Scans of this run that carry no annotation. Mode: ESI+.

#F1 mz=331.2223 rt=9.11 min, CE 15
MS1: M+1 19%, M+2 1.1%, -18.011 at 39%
m/z	Int.
122.071	5000
123.043	3571
147.080	6962
156.083	3928
160.085	4284
177.801	5356
178.019	4465
183.077	2976
221.129	6430
224.747	6430
240.266	3928
241.268	3928
262.072	5000
289.149	9999

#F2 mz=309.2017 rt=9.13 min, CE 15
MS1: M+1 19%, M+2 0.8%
m/z	Int.
117.906	6664
124.935	6664
126.101	7450
129.932	8236
136.133	7841
146.138	7060
158.153	9999
214.985	8236
251.750	6860
268.286	7450
279.977	8236
282.106	8036
284.284	8036
309.206	8432

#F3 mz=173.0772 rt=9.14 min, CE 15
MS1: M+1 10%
m/z	Int.
130.067	4091
132.056	9999
132.078	4318
133.061	5000
133.074	3408
144.082	5419
160.100	4497

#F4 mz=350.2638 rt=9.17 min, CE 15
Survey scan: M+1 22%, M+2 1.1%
m/z	Int.
115.093	9999
148.017	5805
155.005	4516
174.111	7094
224.031	5483
309.204	8066
311.115	9032

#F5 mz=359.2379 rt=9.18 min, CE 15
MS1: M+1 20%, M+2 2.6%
m/z	Int.
116.052	560
184.887	311
212.074	601
224.906	539
230.096	933
285.210	456
302.129	394
305.207	352
312.245	539
318.240	332
330.298	415
359.239	9999

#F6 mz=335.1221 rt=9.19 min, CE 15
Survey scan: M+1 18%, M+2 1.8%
m/z	Int.
119.006	5693
132.987	3999
168.052	5712
173.073	5141
225.110	9999
246.870	8568
248.871	6284
252.033	6855
253.129	9711
255.082	4284
297.237	5429

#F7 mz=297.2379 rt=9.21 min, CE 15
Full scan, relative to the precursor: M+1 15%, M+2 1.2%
m/z	Int.
115.863	2734
126.864	2512
132.003	2376
166.189	1793
184.107	1838
213.886	1749
226.953	2197
229.045	1659
229.143	2376
246.124	1883
260.909	2018
268.905	2287
272.704	1659
297.237	9999

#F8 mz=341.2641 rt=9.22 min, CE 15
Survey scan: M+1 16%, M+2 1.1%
m/z	Int.
147.004	371
149.132	890
187.115	594
190.071	841
227.174	495
228.817	1831
234.159	396
240.225	371
254.971	717
266.270	396
277.970	693
298.172	767
323.228	569
341.265	9999

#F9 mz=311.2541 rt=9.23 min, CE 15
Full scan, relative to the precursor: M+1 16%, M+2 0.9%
m/z	Int.
100.989	4091
108.066	4697
149.014	2878
167.019	3332
179.025	2878
208.085	3635
222.909	4697
239.025	4243
252.169	3484
256.119	9999
288.998	3332
305.954	3484
311.250	9887
311.256	9901

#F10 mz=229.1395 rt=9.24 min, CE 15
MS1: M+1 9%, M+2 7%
m/z	Int.
101.038	3332
109.074	3967
130.049	3154
143.070	2697
148.088	9521
149.084	2856
163.120	3808
165.054	2697
169.103	3491
171.091	5712
186.100	4602
200.116	4443
213.110	4602
229.142	9999

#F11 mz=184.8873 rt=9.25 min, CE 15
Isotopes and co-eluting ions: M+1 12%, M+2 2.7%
m/z	Int.
119.084	9999
131.061	4978
156.083	8998
171.267	9330
177.748	5668

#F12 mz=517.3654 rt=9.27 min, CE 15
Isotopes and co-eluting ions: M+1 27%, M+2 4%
m/z	Int.
128.920	203
203.194	153
250.163	250
317.147	150
318.057	141
344.426	153
346.785	207
361.690	138
385.371	141
448.017	138
468.225	197
473.943	203
491.181	160
517.366	9999

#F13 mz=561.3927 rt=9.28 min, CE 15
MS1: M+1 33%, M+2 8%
m/z	Int.
141.012	952
267.932	902
314.737	1177
324.382	701
360.433	877
362.300	1378
364.806	827
366.833	701
382.276	1077
422.242	802
489.726	1227
531.301	726
534.801	802
561.394	9999

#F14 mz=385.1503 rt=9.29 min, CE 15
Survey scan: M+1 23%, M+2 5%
m/z	Int.
165.095	9999
184.885	9386
246.966	6504

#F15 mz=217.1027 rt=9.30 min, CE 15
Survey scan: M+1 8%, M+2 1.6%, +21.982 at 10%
m/z	Int.
116.049	4545
119.086	4545
141.055	5229
148.095	7270
151.067	3635
165.138	3181
175.087	5908
177.134	9999
189.162	7729
203.145	5683
217.105	4318

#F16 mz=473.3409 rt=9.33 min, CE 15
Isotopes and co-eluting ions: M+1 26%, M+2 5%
m/z	Int.
102.089	1178
156.931	1235
200.862	1795
201.864	1066
202.946	1178
242.846	2020
266.870	1178
278.743	1066
310.898	1402
367.255	1066
417.256	1459
422.729	2020
456.808	1459
473.342	9999

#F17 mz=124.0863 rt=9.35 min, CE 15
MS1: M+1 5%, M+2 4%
m/z	Int.
102.132	4055
104.072	9999
104.900	9999
105.883	4055
107.114	6484
112.146	7211
120.100	4594
120.882	4055
124.083	6684

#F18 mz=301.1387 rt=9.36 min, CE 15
m/z	Int.
103.887	2536
110.103	5224
129.834	3730
173.154	3874
188.227	2536
197.070	3134
201.078	3879
240.802	4179
262.812	5224
264.313	9999
282.025	3432
283.867	4477
284.235	3730
286.217	4626

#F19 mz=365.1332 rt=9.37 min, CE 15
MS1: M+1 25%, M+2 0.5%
m/z	Int.
105.035	1677
170.174	2212
171.084	2059
182.962	1677
213.927	2212
217.154	2364
220.136	2287
229.081	3049
283.871	1601
293.286	2440
315.268	2059
327.234	2287
351.935	2212
365.131	9999

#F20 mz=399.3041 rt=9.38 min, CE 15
m/z	Int.
128.954	224
184.887	250
244.888	474
278.825	277
283.260	290
287.134	342
301.253	487
316.891	448
318.106	211
324.205	237
338.161	514
343.222	303
358.230	211
399.302	9999

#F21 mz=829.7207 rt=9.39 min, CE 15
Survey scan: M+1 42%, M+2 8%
m/z	Int.
216.834	738
226.950	1506
362.926	675
420.880	471
508.442	518
539.101	534
552.500	502
570.340	738
607.820	675
621.936	549
631.895	518
640.203	534
778.715	534
829.714	9999

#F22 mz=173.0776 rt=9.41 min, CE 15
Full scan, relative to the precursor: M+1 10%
m/z	Int.
106.943	3188
110.863	3188
111.022	9999
116.897	5654
117.058	4638
131.099	3479
132.080	3188
136.092	5361
138.969	4926
144.079	8261
145.088	6811
153.091	3332
156.894	4638
158.174	7826

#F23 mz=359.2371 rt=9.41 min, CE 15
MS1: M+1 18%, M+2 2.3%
m/z	Int.
120.082	406
154.969	396
192.034	452
227.760	269
243.212	438
246.903	311
268.297	551
292.130	283
313.192	339
313.203	314
320.161	410
320.323	325
327.775	297
359.240	9999

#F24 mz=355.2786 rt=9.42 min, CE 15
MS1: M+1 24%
m/z	Int.
135.001	611
145.007	679
183.997	746
184.886	645
185.117	746
204.194	1900
236.206	781
269.092	950
286.025	611
291.026	882
304.145	781
313.183	950
353.191	2715
355.279	9999

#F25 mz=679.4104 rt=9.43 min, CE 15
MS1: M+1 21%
m/z	Int.
122.925	4560
128.953	9638
134.999	4384
190.932	6313
226.006	6840
245.077	4560
303.071	5966
358.803	7192
365.060	4912
412.759	9999
452.809	6840
507.383	5263
541.797	4560
647.107	9472

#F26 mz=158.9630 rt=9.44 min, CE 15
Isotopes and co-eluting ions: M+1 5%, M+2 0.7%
m/z	Int.
112.020	2307
115.055	9999
118.040	4487
121.135	2820
122.085	1922
132.045	1794
142.061	3205
143.074	2179
153.178	2168
157.087	2170

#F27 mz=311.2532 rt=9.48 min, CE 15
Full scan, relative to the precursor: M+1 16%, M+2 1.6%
m/z	Int.
132.988	239
154.059	531
157.087	504
161.093	345
167.085	265
186.908	398
195.102	411
199.130	252
216.047	222
227.022	464
253.124	212
256.101	279
268.141	531
311.253	9999

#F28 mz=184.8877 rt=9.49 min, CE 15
m/z	Int.
129.067	2829
142.063	5849
142.122	9999
142.157	2829
144.081	2641
167.069	3100
167.074	4257

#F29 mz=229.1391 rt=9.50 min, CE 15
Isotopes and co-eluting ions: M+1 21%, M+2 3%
m/z	Int.
102.082	8373
133.065	6044
134.098	8603
135.091	4419
136.100	4419
142.085	6742
148.088	9999
149.081	6513
161.106	5580
170.073	7675
171.093	8139
173.086	6513
185.091	5117
191.090	7206

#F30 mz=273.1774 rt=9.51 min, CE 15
m/z	Int.
105.072	5488
145.077	3137
160.114	4117
177.087	4314
181.088	2940
190.133	3334
196.099	6274
215.137	2744
218.126	4705
256.133	9999

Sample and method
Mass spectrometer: Waters SYNAPT G2-S
